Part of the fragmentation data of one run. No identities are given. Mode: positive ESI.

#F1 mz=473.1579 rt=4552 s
big peaks [> 50 %]: 237.059 417.293
mid-size peaks [15–50 %]: 455.423
small peaks [≤ 15 %]: 195.059 253.234 361.319 399.488 412.488 413.362 414.311 415.303 416.092 431.202 437.317 454.482 456.450

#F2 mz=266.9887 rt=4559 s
big peaks [> 50 %]: 249.161
mid-size peaks [15–50 %]: 123.035 169.111 207.168 231.214 248.228
small peaks [≤ 15 %]: 95.126 97.052 98.114 106.912 109.140 125.074 135.077 137.109 139.123 143.023 151.178 153.167 164.134 165.036 167.141 179.192 180.103 183.028 191.121 203.131 206.114 208.144 209.101 210.168 221.213 223.008 224.183 225.109 239.236 250.184

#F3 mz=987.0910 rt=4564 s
big peaks [> 50 %]: 968.881 970.082
mid-size peaks [15–50 %]: 687.833 926.853 929.087
small peaks [≤ 15 %]: 241.235 588.715 603.582 632.655 659.075 659.915 685.726 686.475 689.797 713.831 715.776 757.830 772.878 782.539 783.676 787.736 793.046 807.213 845.928 853.849 899.074 899.860 902.601 912.855 924.763 927.897 930.020 941.833 951.381 957.750 970.811

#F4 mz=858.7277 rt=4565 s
big peaks [> 50 %]: 184.003
mid-size peaks [15–50 %]: 840.957
small peaks [≤ 15 %]: 185.080 594.697 602.465 622.936 771.673 798.850 799.722 801.077 815.859 822.947 841.817

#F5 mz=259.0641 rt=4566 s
big peaks [> 50 %]: 259.066
mid-size peaks [15–50 %]: 114.914 116.968 217.018
small peaks [≤ 15 %]: 132.963 137.077 146.027 156.961 174.853 178.106 217.122 251.161

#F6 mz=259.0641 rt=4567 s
big peaks [> 50 %]: 199.120 217.115 241.266
mid-size peaks [15–50 %]: 147.099 149.168 156.979 171.189 175.130 185.144 201.208 203.249 229.188 242.273
small peaks [≤ 15 %]: 59.073 90.097 93.042 109.042 112.072 121.057 139.040 145.108 161.120 162.048 169.145 189.159 196.036 197.250 198.251 200.132 202.102 205.134 213.265 215.250 223.240 224.198 231.200

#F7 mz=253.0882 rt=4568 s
big peaks [> 50 %]: 192.962 210.979 235.156
mid-size peaks [15–50 %]: 194.973 196.202 236.156
small peaks [≤ 15 %]: 59.018 123.063 125.088 137.077 138.059 151.103 155.053 168.933 175.113 177.198 178.091 179.114 181.130 194.179 197.177 207.009 209.172 210.107 217.210 225.127 234.148

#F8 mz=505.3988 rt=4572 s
big peaks [> 50 %]: 487.467
mid-size peaks [15–50 %]: 445.350 447.315 488.429 496.945
small peaks [≤ 15 %]: 123.037 197.129 205.121 247.190 249.120 251.134 283.128 297.262 309.120 322.289 329.257 375.377 391.294 403.358 405.441 417.401 421.216 428.202 429.504 431.432 434.390 441.670 443.416 444.535 446.284 448.477 461.393 469.462 470.366 477.565 489.404

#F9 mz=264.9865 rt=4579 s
big peaks [> 50 %]: 222.977 264.987
mid-size peaks [15–50 %]: 221.993 223.978
small peaks [≤ 15 %]: 95.085 97.101 109.101 111.117 121.101 135.117 149.133 151.149 163.149 224.980 241.988 247.242 247.972 251.984

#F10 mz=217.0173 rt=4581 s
big peaks [> 50 %]: 157.029
mid-size peaks [15–50 %]: 155.055 173.073 199.124
small peaks [≤ 15 %]: 111.152 114.042 115.050 119.162 130.072 147.179 155.976 158.016 173.946 175.085 175.998 189.154 198.150 200.161

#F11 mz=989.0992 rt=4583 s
big peaks [> 50 %]: 689.697 971.945
mid-size peaks [15–50 %]: 577.600 603.501 605.733 687.813 928.776 929.771 970.849
small peaks [≤ 15 %]: 311.194 505.381 604.795 620.395 691.698 707.649 715.746 731.800 762.115 766.607 773.893 783.657 824.611 852.608 887.446 889.518 896.308 898.741 899.751 900.790 904.174 914.821 930.805 931.762 952.847 953.728 980.409

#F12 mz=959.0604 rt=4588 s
big peaks [> 50 %]: 959.066
small peaks [≤ 15 %]: 132.961 151.961 168.801 188.011 190.859 214.949 232.942 252.894 321.835 328.771 342.019 425.310 568.057 576.468 646.726 647.708 659.598 680.330 796.547 931.289 941.060 942.062

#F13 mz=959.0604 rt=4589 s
big peaks [> 50 %]: 900.984 941.120 942.071
mid-size peaks [15–50 %]: 576.702 659.619 873.701 898.796 899.722
small peaks [≤ 15 %]: 603.728 631.809 646.747 660.710 675.644 676.656 702.804 765.227 771.725 796.636 816.072 855.067 871.248 874.821 884.832 885.893 888.265 897.685 901.920 915.048 922.979 924.075 927.104 933.520 940.370 942.824 949.892 950.721

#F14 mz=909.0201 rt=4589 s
big peaks [> 50 %]: 184.073
small peaks [≤ 15 %]: 125.000 146.982 185.078 237.768 270.139 283.017 316.744 397.002 400.997 451.853 461.031 523.490 553.284 603.530 605.543 607.563 618.175 625.512 627.538 674.950 764.869 850.981 898.952

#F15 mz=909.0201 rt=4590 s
big peaks [> 50 %]: 850.995
mid-size peaks [15–50 %]: 849.936
small peaks [≤ 15 %]: 184.069 429.963 551.566 563.654 577.548 579.646 599.691 606.668 607.579 609.750 625.698 626.624 627.690 634.701 635.721 649.727 653.734 655.697 663.847 715.029 747.582 768.561 823.800 824.791 827.681 835.853 848.138 849.017 851.740 864.951 890.867 891.883 892.977 900.596

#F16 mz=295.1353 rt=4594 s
big peaks [> 50 %]: 277.173
mid-size peaks [15–50 %]: 235.180 237.133
small peaks [≤ 15 %]: 99.025 123.024 133.102 137.089 151.134 153.044 159.111 169.150 177.136 179.064 181.103 182.959 193.010 195.125 197.238 207.156 209.191 211.204 217.077 221.174 223.127 225.217 233.193 239.234 241.156 248.999 251.139 252.177 253.184 259.276 267.229 276.247 278.229

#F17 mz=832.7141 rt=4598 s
big peaks [> 50 %]: 184.006
mid-size peaks [15–50 %]: 773.719 814.765
small peaks [≤ 15 %]: 355.096 474.456 535.684 552.854 561.540 575.905 577.188 594.565 645.911 647.840 649.687 660.744 691.731 708.821 744.347 747.630 772.763 774.782 786.726 788.004 789.022 796.783 797.888 803.413 815.731

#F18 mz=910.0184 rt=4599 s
big peaks [> 50 %]: 184.073
mid-size peaks [15–50 %]: 676.945
small peaks [≤ 15 %]: 106.926 199.240 200.097 244.803 283.017 292.049 308.826 400.995 500.842 571.940 599.181 628.537 658.934 793.608 806.833 852.963

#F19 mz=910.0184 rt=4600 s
big peaks [> 50 %]: 852.970
mid-size peaks [15–50 %]: 851.769 893.715
small peaks [≤ 15 %]: 563.656 565.670 579.566 599.475 600.625 601.626 607.537 609.023 609.700 625.521 626.580 627.514 628.637 650.680 651.565 653.952 781.702 805.185 824.195 825.725 826.717 827.562 849.855 850.872 854.109 864.852 866.235 867.506 875.832 883.862 892.814 901.937 902.870

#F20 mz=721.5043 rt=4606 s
big peaks [> 50 %]: 184.073
small peaks [≤ 15 %]: 185.077

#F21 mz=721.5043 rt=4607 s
big peaks [> 50 %]: 184.066 661.581 703.734 704.638
mid-size peaks [15–50 %]: 597.584 633.325 637.346 663.486 685.592 702.814
small peaks [≤ 15 %]: 184.958 356.415 429.234 531.523 533.485 545.559 559.495 574.821 575.750 577.796 580.592 589.499 591.586 595.391 605.496 623.726 625.489 636.365 645.670 647.457 662.443 664.536 673.700 677.437 684.420 713.011

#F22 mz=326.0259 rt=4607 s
big peaks [> 50 %]: 266.990
mid-size peaks [15–50 %]: 224.979 266.006
small peaks [≤ 15 %]: 222.994 223.978 248.973 265.006

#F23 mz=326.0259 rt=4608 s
big peaks [> 50 %]: 266.029
mid-size peaks [15–50 %]: 265.190 267.023 307.362 308.225 309.264
small peaks [≤ 15 %]: 137.058 137.985 139.155 151.150 152.098 181.063 182.069 183.130 194.210 221.096 223.259 236.236 237.177 238.174 241.062 249.265 251.231 252.243 263.217 264.184 268.289 269.223 279.272 280.346 281.256 282.233 283.316 284.256 290.325 291.350

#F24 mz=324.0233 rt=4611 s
big peaks [> 50 %]: 305.278 306.249
mid-size peaks [15–50 %]: 264.101 265.139 307.217
small peaks [≤ 15 %]: 95.105 107.990 109.011 163.214 179.132 180.041 194.197 195.136 205.192 211.263 218.208 222.270 225.217 233.208 235.161 236.182 239.151 245.942 247.245 249.228 251.200 263.164 266.155 267.281 277.304 280.236 282.328 287.284 288.333 295.275 296.320

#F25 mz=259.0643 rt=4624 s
big peaks [> 50 %]: 217.057 241.198
mid-size peaks [15–50 %]: 156.917 177.151 199.249 215.143 242.213
small peaks [≤ 15 %]: 71.938 84.103 125.141 132.980 143.099 146.954 150.110 151.129 155.038 161.082 170.977 174.026 175.167 182.061 183.121 185.135 190.058 197.163 201.120 202.176 203.128 205.209 213.267 217.916 223.261 224.216 227.127 229.104 231.201

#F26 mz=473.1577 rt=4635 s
big peaks [> 50 %]: 195.036 361.157 417.220
mid-size peaks [15–50 %]: 116.968 237.084
small peaks [≤ 15 %]: 103.075 106.956 109.101 123.042 139.108 176.034 228.110 235.217 250.957 263.046 273.994 298.904 305.093 311.145 325.157 363.171 385.225 425.125

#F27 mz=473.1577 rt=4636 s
big peaks [> 50 %]: 237.077 417.290
mid-size peaks [15–50 %]: 455.518
small peaks [≤ 15 %]: 195.063 315.187 325.182 385.341 388.218 389.269 399.374 411.436 413.266 415.230 416.212 454.495 456.411

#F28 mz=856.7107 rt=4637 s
big peaks [> 50 %]: 184.019 797.705
mid-size peaks [15–50 %]: 599.678 600.629 771.628 796.661 798.756 838.754
small peaks [≤ 15 %]: 473.390 502.391 552.441 572.798 573.661 574.648 577.583 602.609 673.545 683.711 713.330 715.823 732.659 738.783 768.961 769.656 770.714 772.423 782.770 795.845 813.736 814.636 822.992 824.145 825.090 826.381 839.639 847.447

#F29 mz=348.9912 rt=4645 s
big peaks [> 50 %]: 331.243
mid-size peaks [15–50 %]: 289.229 291.236 330.326
small peaks [≤ 15 %]: 97.113 109.138 119.022 137.121 149.068 151.101 177.184 193.108 195.167 208.249 211.214 229.078 233.188 235.110 247.235 253.054 261.223 263.267 264.112 267.150 271.121 273.013 277.940 288.194 292.328 295.084 303.253 305.318 313.378 321.346 332.248 340.752

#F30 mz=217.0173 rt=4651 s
big peaks [> 50 %]: 157.090 198.998
mid-size peaks [15–50 %]: 58.992 115.002 154.980 173.074
small peaks [≤ 15 %]: 89.048 111.030 123.060 129.039 147.131 156.136 157.983 159.064 173.992 175.113 176.016 181.041 189.167 198.196 199.782

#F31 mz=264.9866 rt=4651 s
big peaks [> 50 %]: 222.977 264.987
mid-size peaks [15–50 %]: 223.978
small peaks [≤ 15 %]: 95.085 97.101 109.101 111.117 135.117 221.993 224.979 247.242 247.972

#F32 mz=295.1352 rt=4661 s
big peaks [> 50 %]: 277.199
mid-size peaks [15–50 %]: 235.082 237.164
small peaks [≤ 15 %]: 121.096 123.060 137.061 139.066 149.082 151.141 157.072 159.125 163.140 167.126 177.213 179.015 181.152 195.060 197.147 203.189 207.171 208.201 211.060 217.174 219.152 223.154 233.236 234.219 236.173 238.166 249.213 250.296 251.147 253.135 259.255 267.278 278.235

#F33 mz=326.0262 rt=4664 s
big peaks [> 50 %]: 266.990
mid-size peaks [15–50 %]: 224.979 266.006
small peaks [≤ 15 %]: 222.994 223.978 248.973 265.005

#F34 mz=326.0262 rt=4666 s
big peaks [> 50 %]: 265.973
mid-size peaks [15–50 %]: 267.087 307.239 308.231 309.164
small peaks [≤ 15 %]: 109.104 123.059 137.081 165.022 177.158 181.046 182.046 183.163 193.181 194.091 237.168 238.164 241.094 243.058 249.203 251.142 252.137 255.212 263.225 264.298 265.173 268.151 269.226 279.215 280.295 283.237 284.240 289.198 290.245 291.242 298.207

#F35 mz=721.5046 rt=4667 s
big peaks [> 50 %]: 184.011 566.736 567.754 632.818 636.455 661.432 663.472 703.762
mid-size peaks [15–50 %]: 521.456 576.765 577.822 633.769 637.344 647.617 662.429 679.875 685.570 702.702 704.660
small peaks [≤ 15 %]: 309.166 356.370 469.446 485.434 520.613 551.333 579.407 580.710 590.786 591.668 595.052 597.723 601.603 603.643 639.072 664.248 675.801

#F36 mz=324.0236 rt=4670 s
big peaks [> 50 %]: 264.987
mid-size peaks [15–50 %]: 222.977 264.003
small peaks [≤ 15 %]: 239.001

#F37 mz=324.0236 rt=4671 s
big peaks [> 50 %]: 264.081 265.073 305.302 306.245
mid-size peaks [15–50 %]: 178.989 180.025 263.144 266.126 282.234 307.336
small peaks [≤ 15 %]: 108.039 109.027 123.071 139.111 175.135 178.073 206.925 209.130 220.138 222.206 223.186 227.203 235.236 239.111 250.224 251.289 261.296 262.254 267.172 268.174 277.338 281.135 287.236 289.283 295.202 296.349

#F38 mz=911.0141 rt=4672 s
big peaks [> 50 %]: 852.992 911.014
mid-size peaks [15–50 %]: 825.834 850.909 851.763 892.846 893.860
small peaks [≤ 15 %]: 283.131 565.705 605.628 611.359 626.686 627.688 628.711 629.808 630.734 637.796 650.659 651.683 654.485 655.713 727.701 747.580 768.166 769.109 783.881 795.659 826.736 836.705 848.761 853.871 854.790 863.501 867.239 875.784 881.581

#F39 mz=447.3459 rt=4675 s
big peaks [> 50 %]: 141.031 289.139
mid-size peaks [15–50 %]: 85.021 99.018 307.152
small peaks [≤ 15 %]: 83.028 148.944 287.199 387.264 389.230 429.379 431.165

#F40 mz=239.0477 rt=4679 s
big peaks [> 50 %]: 179.027 196.040
mid-size peaks [15–50 %]: 116.968 117.971 138.001 162.001 180.995 195.036 197.041
small peaks [≤ 15 %]: 134.979 138.985 156.011 180.011 182.154 196.170 222.186

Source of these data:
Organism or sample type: Homo sapiens
Mass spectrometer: LTQ Orbitrap Velos
Time: 12 hours
Treatment: mock infection
Material: Calu-3 2B4 cells
Method: lipidomics, positive mode
Dataset: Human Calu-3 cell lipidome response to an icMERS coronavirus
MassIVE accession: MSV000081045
